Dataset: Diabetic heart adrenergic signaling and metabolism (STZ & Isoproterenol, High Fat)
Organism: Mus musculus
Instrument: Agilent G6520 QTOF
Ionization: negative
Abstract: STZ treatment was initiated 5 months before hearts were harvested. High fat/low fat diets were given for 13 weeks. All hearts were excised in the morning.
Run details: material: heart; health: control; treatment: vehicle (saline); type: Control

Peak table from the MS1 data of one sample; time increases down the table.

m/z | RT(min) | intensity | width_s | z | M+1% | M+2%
511.193 | 2.42 | 3.1e3 | 6 | - | - | -
574.296 | 2.42 | 2.8e3 | 9 | - | - | -
253.203 | 2.42 | 2.8e3 | 5 | - | - | -
224.056 | 2.42 | 2.7e3 | 9 | - | - | -
607.331 | 2.42 | 2.3e3 | 8 | - | - | -
500.335 | 2.42 | 2.1e3 | 6 | - | - | -
1014.547 | 2.42 | 2.1e3 | 6 | 1 | 67 | -
1016.559 | 2.42 | 1.9e3 | 5 | - | - | -
498.320 | 2.42 | 1.9e3 | 6 | - | - | -
329.234 | 2.42 | 1.6e3 | 5 | - | - | -
778.547 | 2.42 | 1.6e3 | 4 | - | - | -
271.213 | 2.42 | 1.5e3 | 5 | - | - | -
407.197 | 2.42 | 1.4e3 | 6 | - | - | -
271.087 | 2.42 | 1.3e3 | 20 | - | - | -
227.186 | 2.42 | 1.2e3 | 9 | - | - | -
642.318 | 2.42 | 1.1e3 | 7 | - | - | -
545.288 | 2.42 | 1.1e3 | 9 | - | - | -
78.953 | 2.42 | 1.0e3 | 6 | - | - | -
1047.603 | 2.42 | 1.0e3 | 6 | - | - | -
803.556 | 2.42 | 1.0e3 | 6 | - | - | -
863.528 | 2.42 | 9.9e2 | 17 | - | - | -
818.543 | 2.42 | 9.6e2 | 9 | - | - | -
623.377 | 2.42 | 8.9e2 | 10 | - | - | -
1073.625 | 2.44 | 4.4e3 | 5 | 1 | 51 | 99
518.297 | 2.44 | 4.1e3 | 8 | - | - | -
930.547 | 2.44 | 4.0e3 | 6 | 1 | 47 | -
570.321 | 2.44 | 4.0e3 | 8 | 1 | 37 | -
576.301 | 2.44 | 3.9e3 | 9 | - | - | -
1101.650 | 2.44 | 3.9e3 | 5 | 1 | 62 | -
492.287 | 2.44 | 3.4e3 | 8 | 1 | 31 | -
1105.695 | 2.44 | 3.1e3 | 6 | 1 | 76 | -
1103.671 | 2.44 | 3.1e3 | 5 | 1 | 50 | -
520.317 | 2.44 | 2.9e3 | 7 | - | - | -
662.288 | 2.44 | 2.7e3 | 7 | - | - | -
836.508 | 2.44 | 2.6e3 | 17 | 1 | 54 | 30
952.532 | 2.44 | 2.5e3 | 6 | 1 | 68 | -
423.231 | 2.44 | 2.3e3 | 7 | - | - | -
124.992 | 2.44 | 2.3e3 | 8 | - | - | -
526.290 | 2.44 | 2.2e3 | 6 | - | - | -
478.284 | 2.44 | 2.1e3 | 6 | - | - | -
393.225 | 2.44 | 2.0e3 | 5 | - | - | -
942.549 | 2.44 | 1.7e3 | 7 | 1 | 60 | -
957.567 | 2.44 | 1.7e3 | 7 | - | - | -
242.069 | 2.44 | 1.7e3 | 5 | - | - | -
944.562 | 2.44 | 1.7e3 | 6 | 1 | 50 | -
419.239 | 2.44 | 1.7e3 | 8 | - | - | -
678.323 | 2.44 | 1.7e3 | 5 | - | - | -
614.302 | 2.44 | 1.6e3 | 6 | - | - | -
970.576 | 2.44 | 1.6e3 | 5 | 1 | 56 | -
466.289 | 2.44 | 1.4e3 | 7 | - | - | -
636.334 | 2.44 | 1.3e3 | 6 | - | - | -
966.550 | 2.44 | 1.2e3 | 6 | - | - | -
820.566 | 2.44 | 1.2e3 | 9 | - | - | -
994.575 | 2.44 | 1.0e3 | 5 | - | - | -
452.259 | 2.44 | 9.8e2 | 7 | - | - | -
786.501 | 2.44 | 8.8e2 | 5 | - | - | -
888.537 | 2.44 | 8.2e2 | 7 | - | - | -
468.228 | 2.45 | 4.2e3 | 8 | - | - | -
928.530 | 2.45 | 3.9e3 | 7 | 1 | 64 | -
496.260 | 2.45 | 3.7e3 | 8 | - | - | -
958.577 | 2.45 | 3.0e3 | 7 | 1 | 54 | -
479.280 | 2.45 | 2.8e3 | 9 | - | - | -
918.549 | 2.45 | 2.8e3 | 7 | 1 | 59 | -
954.546 | 2.45 | 1.9e3 | 7 | 1 | 47 | -
451.264 | 2.45 | 1.8e3 | 10 | - | - | -
1028.583 | 2.45 | 1.4e3 | 7 | - | - | -
664.340 | 2.45 | 1.3e3 | 7 | - | - | -
972.591 | 2.45 | 1.3e3 | 6 | - | - | -
180.008 | 2.47 | 4.3e3 | 9 | - | - | -
1081.651 | 2.47 | 3.8e3 | 7 | 1 | 55 | 43
241.069 | 2.47 | 3.8e3 | 8 | - | - | -
618.315 | 2.47 | 3.5e3 | 7 | 1 | 40 | -
332.042 | 2.47 | 2.9e3 | 8 | - | - | -
296.066 | 2.47 | 2.7e3 | 7 | - | - | -
356.086 | 2.47 | 2.4e3 | 7 | - | - | -
974.603 | 2.47 | 2.2e3 | 7 | - | - | -
634.357 | 2.49 | 2.9e3 | 7 | - | - | -
431.197 | 2.49 | 2.9e3 | 8 | - | - | -
493.190 | 2.49 | 1.7e3 | 10 | - | - | -
611.379 | 2.49 | 1.3e3 | 5 | - | - | -
334.041 | 2.49 | 1.3e3 | 11 | - | - | -
445.215 | 2.49 | 1.0e3 | 4 | - | - | -
277.045 | 2.50 | 4.1e3 | 28 | - | - | -
588.238 | 2.50 | 1.8e3 | 5 | - | - | -
521.219 | 2.50 | 1.5e3 | 7 | - | - | -
451.259 | 2.50 | 1.4e3 | 13 | - | - | -
215.152 | 2.50 | 1.2e3 | 4 | - | - | -
289.051 | 2.50 | 9.4e2 | 10 | - | - | -
337.308 | 2.50 | 8.3e2 | 12 | - | - | -
467.175 | 2.52 | 1.9e3 | 6 | - | - | -
944.906 | 2.52 | 1.0e3 | 12 | - | - | -
730.927 | 2.52 | 8.2e2 | 7 | - | - | -
134.885 | 2.54 | 3.5e3 | 18 | 1 | 12 | -
132.990 | 2.55 | 1.1e3 | 7 | - | - | -
313.087 | 2.55 | 8.3e2 | 8 | - | - | -
894.909 | 2.55 | 8.3e2 | 12 | - | - | -
844.915 | 2.57 | 1.1e3 | 11 | - | - | -
794.923 | 2.57 | 9.8e2 | 16 | - | - | -
519.089 | 2.57 | 9.1e2 | 24 | - | - | -
880.526 | 2.57 | 8.8e2 | 10 | - | - | -
